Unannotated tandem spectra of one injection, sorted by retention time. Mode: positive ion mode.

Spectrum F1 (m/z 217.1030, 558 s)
m/e,Int.
98.973,0.05
131.083,0.04
133.932,0.08
144.958,0.06
151.929,0.06
153.940,0.05
157.087,0.04
162.103,0.05
171.109,0.04
171.137,0.05
174.960,0.16
176.884,0.06
176.955,0.15
191.973,0.07
192.972,0.06
193.979,0.06
194.981,0.04
217.103,1.00

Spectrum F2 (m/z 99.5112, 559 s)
m/e,Int.
76.933,0.44
77.996,0.78
78.996,0.80
83.994,0.65
87.002,0.52
88.950,0.56
94.011,0.52
96.006,0.52
97.007,1.00
97.999,0.83

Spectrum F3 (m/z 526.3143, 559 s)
m/e,Int.
81.072,0.05
88.037,0.10
104.107,0.24
106.047,0.14
155.010,0.14
173.018,0.10
184.072,0.41
185.078,0.07
341.244,0.05
341.302,1.00
342.305,0.15
354.299,0.04
371.102,0.04
421.268,0.21
506.364,0.09
508.308,0.13
524.370,0.73
526.315,0.60

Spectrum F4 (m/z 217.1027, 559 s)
m/e,Int.
83.088,0.09
84.937,0.05
133.928,0.33
134.958,0.08
135.923,0.18
141.058,0.11
158.081,0.10
169.952,0.07
174.950,0.08
176.928,0.07
187.111,0.07
192.142,0.10
194.974,0.11
203.876,0.07
204.891,0.05
217.102,1.00

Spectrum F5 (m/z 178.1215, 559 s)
m/e,Int.
119.048,0.20
134.954,0.06
135.024,0.05
135.931,0.12
137.921,0.04
141.000,0.05
145.064,0.04
149.013,0.07
153.926,0.05
159.003,0.03
159.971,0.07
172.989,0.04
178.120,1.00

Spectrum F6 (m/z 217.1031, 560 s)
m/e,Int.
115.959,0.05
119.972,0.06
133.926,0.20
133.957,0.09
135.926,0.06
139.998,0.04
140.996,0.08
151.934,0.15
154.060,0.06
172.027,0.07
175.908,0.05
175.976,0.07
181.031,0.05
192.913,0.07
192.966,0.06
193.001,0.12
194.984,0.06
199.028,0.07
199.105,0.04
217.103,1.00

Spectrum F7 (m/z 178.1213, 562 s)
m/e,Int.
91.053,0.11
94.901,0.06
101.093,0.11
119.045,0.10
120.054,0.07
132.059,0.09
135.927,0.19
136.928,0.14
136.995,0.14
137.960,0.08
149.971,0.10
150.090,0.06
153.056,0.10
155.957,0.08
157.008,0.11
178.119,1.00

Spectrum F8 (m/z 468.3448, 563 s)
m/e,Int.
89.061,0.09
155.007,0.12
189.951,0.06
198.044,0.07
212.937,0.08
248.155,0.06
279.795,0.07
283.170,0.15
294.311,0.51
295.324,0.08
312.323,0.31
354.286,0.07
357.160,0.06
380.837,0.07
392.289,0.24
423.286,0.13
425.309,0.06
427.313,0.08
451.364,0.08
466.183,0.08
466.327,1.00
468.344,0.29

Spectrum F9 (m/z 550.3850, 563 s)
m/e,Int.
86.097,0.06
104.105,0.10
115.957,0.07
128.157,0.04
135.957,0.04
136.055,0.05
157.891,0.03
162.024,0.03
184.073,0.68
185.069,0.05
371.047,0.04
422.823,0.04
447.956,0.04
496.700,0.04
502.238,0.04
502.757,0.05
527.495,0.05
527.992,0.13
529.994,0.03
532.371,0.07
540.988,0.04
550.388,1.00

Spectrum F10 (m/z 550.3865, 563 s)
m/e,Int.
104.104,0.16
115.964,0.04
166.940,0.06
184.072,0.46
217.966,0.04
258.106,0.06
321.221,0.06
348.974,0.04
410.745,0.04
423.768,0.04
467.208,0.04
490.098,0.04
506.890,0.04
526.993,0.08
527.991,0.05
528.494,0.04
528.995,0.05
531.351,0.04
536.963,0.05
539.981,0.04
548.305,0.05
550.388,1.00

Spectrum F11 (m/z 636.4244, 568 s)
m/e,Int.
124.998,0.09
184.073,1.00
185.074,0.04
636.424,0.55

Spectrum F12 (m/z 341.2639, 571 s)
m/e,Int.
109.098,0.05
117.034,0.04
144.068,0.07
158.929,0.05
161.095,0.04
168.974,0.04
221.195,0.05
236.931,0.04
239.138,0.10
241.899,0.05
259.898,0.05
262.920,0.07
264.263,0.05
271.058,0.05
276.903,0.04
276.996,0.04
294.127,0.05
312.883,0.05
315.273,0.06
330.156,0.07
339.347,0.08
341.264,1.00

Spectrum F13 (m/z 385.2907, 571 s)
m/e,Int.
95.083,0.07
194.981,0.07
195.069,0.06
213.050,0.06
221.871,0.05
226.943,0.05
237.225,0.08
246.966,0.06
248.822,0.04
255.160,0.07
273.129,0.07
273.965,0.05
294.177,0.11
340.743,0.06
343.212,0.06
348.797,0.11
363.674,0.06
372.275,0.05
378.697,0.05
381.291,0.08
383.178,0.05
385.291,1.00

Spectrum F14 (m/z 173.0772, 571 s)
m/e,Int.
125.962,0.13
130.056,0.10
131.927,0.28
131.948,0.11
132.884,0.12
132.959,0.14
133.928,0.09
149.944,0.14
149.998,0.10
154.972,0.12
155.107,0.10
155.957,0.15
173.077,1.00

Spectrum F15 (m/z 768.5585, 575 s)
m/e,Int.
125.000,0.16
164.012,0.10
184.038,0.06
184.072,1.00
185.076,0.07
235.997,0.06
330.274,0.05
341.308,0.08
380.278,0.05
516.598,0.06
555.424,0.05
577.516,0.08
603.529,0.11
604.555,0.10
625.537,0.08
626.530,0.07
627.545,0.30
628.541,0.16
629.535,0.05
720.630,0.05
766.531,0.23
766.668,0.05

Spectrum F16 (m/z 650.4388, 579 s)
m/e,Int.
125.000,0.04
184.072,1.00
185.076,0.06
650.440,0.64

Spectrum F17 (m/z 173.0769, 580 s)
m/e,Int.
130.931,0.14
131.931,0.13
131.964,0.09
132.880,0.07
132.954,0.11
133.928,0.06
137.947,0.10
153.956,0.07
157.105,0.12
171.203,0.10
173.077,1.00

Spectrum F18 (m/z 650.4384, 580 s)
m/e,Int.
124.998,0.05
184.072,0.84
185.077,0.05
650.440,1.00

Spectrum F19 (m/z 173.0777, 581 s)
m/e,Int.
91.902,0.05
102.932,0.09
130.065,0.10
131.933,0.08
132.901,0.06
132.959,0.07
133.940,0.11
150.965,0.08
154.967,0.06
173.076,1.00

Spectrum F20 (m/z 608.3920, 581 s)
m/e,Int.
159.058,0.07
170.910,0.07
198.150,0.08
238.018,0.07
282.290,0.06
300.988,0.06
352.152,0.11
356.898,0.08
416.709,0.11
425.332,0.34
438.760,0.07
447.994,0.08
449.364,0.07
467.321,0.12
467.378,1.00
468.378,0.40
488.720,0.06
529.658,0.07
535.691,0.07
587.270,0.12
590.397,0.24
608.395,0.75

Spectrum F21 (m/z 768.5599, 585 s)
m/e,Int.
86.097,0.07
164.007,0.09
184.072,1.00
185.073,0.13
247.242,0.05
267.278,0.06
337.273,0.04
341.302,0.05
454.721,0.04
459.714,0.05
544.611,0.04
577.523,0.05
578.555,0.08
604.534,0.08
624.500,0.04
625.517,0.15
626.532,0.04
627.534,0.32
628.537,0.26
629.529,0.10
766.534,0.40
768.557,0.29

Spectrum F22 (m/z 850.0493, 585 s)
m/e,Int.
110.102,0.07
184.075,0.16
264.260,0.07
314.059,0.12
317.977,0.07
515.381,0.08
521.454,0.06
577.523,0.11
589.519,0.06
637.481,0.06
649.534,0.07
651.528,0.08
655.975,0.07
675.967,0.10
698.445,0.06
705.428,0.09
763.448,0.08
807.453,0.06
808.004,1.00
809.009,0.10
827.518,0.07
850.043,0.29

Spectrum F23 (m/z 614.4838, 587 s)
m/e,Int.
89.058,0.26
124.081,0.05
133.083,0.29
177.110,0.08
184.070,0.07
195.119,0.05
266.124,0.05
311.084,0.05
311.129,0.05
335.254,0.05
380.777,0.05
393.016,0.06
396.191,0.06
403.891,0.05
415.254,0.33
451.260,0.05
493.496,0.05
510.018,0.06
550.534,0.05
587.201,0.05
611.346,0.06
614.481,1.00

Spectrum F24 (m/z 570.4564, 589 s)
m/e,Int.
89.036,0.04
89.059,0.14
117.960,0.03
133.084,0.07
142.031,0.05
177.110,0.11
247.234,0.04
283.253,0.04
371.177,0.05
371.224,0.48
372.207,0.04
375.106,0.06
419.744,0.04
436.895,0.04
461.023,0.04
502.202,0.05
537.484,0.04
553.437,0.08
553.747,0.05
560.085,0.05
568.397,0.09
570.458,1.00

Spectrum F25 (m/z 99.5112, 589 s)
m/e,Int.
77.998,0.39
78.997,0.26
79.016,0.26
87.004,0.25
88.004,0.44
89.001,0.32
91.005,0.32
96.010,0.25
97.007,1.00
97.998,0.28

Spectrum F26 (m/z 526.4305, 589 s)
m/e,Int.
89.058,0.15
120.956,0.06
131.068,0.07
133.086,0.76
177.108,0.16
184.072,0.17
239.140,0.07
284.262,0.07
327.204,0.94
328.206,0.15
348.906,0.07
393.269,0.08
394.003,0.09
397.017,0.06
436.785,0.07
477.483,0.09
478.339,0.07
489.234,0.09
504.413,0.07
509.408,0.27
524.784,0.06
526.434,1.00

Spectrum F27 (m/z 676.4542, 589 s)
m/e,Int.
184.073,1.00
401.254,0.04
676.456,0.61

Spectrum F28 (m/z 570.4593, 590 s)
m/e,Int.
89.056,0.21
113.016,0.11
129.958,0.12
133.080,0.36
136.060,0.09
160.926,0.09
199.980,0.16
282.827,0.09
321.219,0.13
322.940,0.10
371.187,0.09
371.232,0.52
371.767,0.09
372.159,0.09
372.233,0.15
425.223,0.09
425.729,0.14
436.824,0.10
471.231,0.11
503.888,0.12
523.943,0.09
570.457,1.00

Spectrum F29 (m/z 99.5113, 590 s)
m/e,Int.
77.999,0.32
78.999,0.14
87.003,0.21
88.004,1.00
92.002,0.37
92.941,0.34
92.999,0.34
96.007,0.25
97.008,0.33
98.005,0.77

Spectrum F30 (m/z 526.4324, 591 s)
m/e,Int.
89.061,0.17
133.083,0.12
146.859,0.07
165.170,0.09
177.114,0.13
315.301,0.08
327.201,0.54
328.202,0.17
348.286,0.07
357.234,0.07
393.028,0.15
403.747,0.08
411.019,0.20
413.276,0.08
473.255,0.10
474.833,0.09
487.379,0.12
509.396,0.14
510.409,0.09
524.375,0.17
524.846,0.07
526.437,1.00

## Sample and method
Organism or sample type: Mus musculus
Mass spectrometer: Bruker impact HD (Q-TOF)
Sample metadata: time: embryonic day 15.5
Project: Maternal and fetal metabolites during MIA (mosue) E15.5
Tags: pregnancy, microbiome, fetomaternal, E15.5
MassIVE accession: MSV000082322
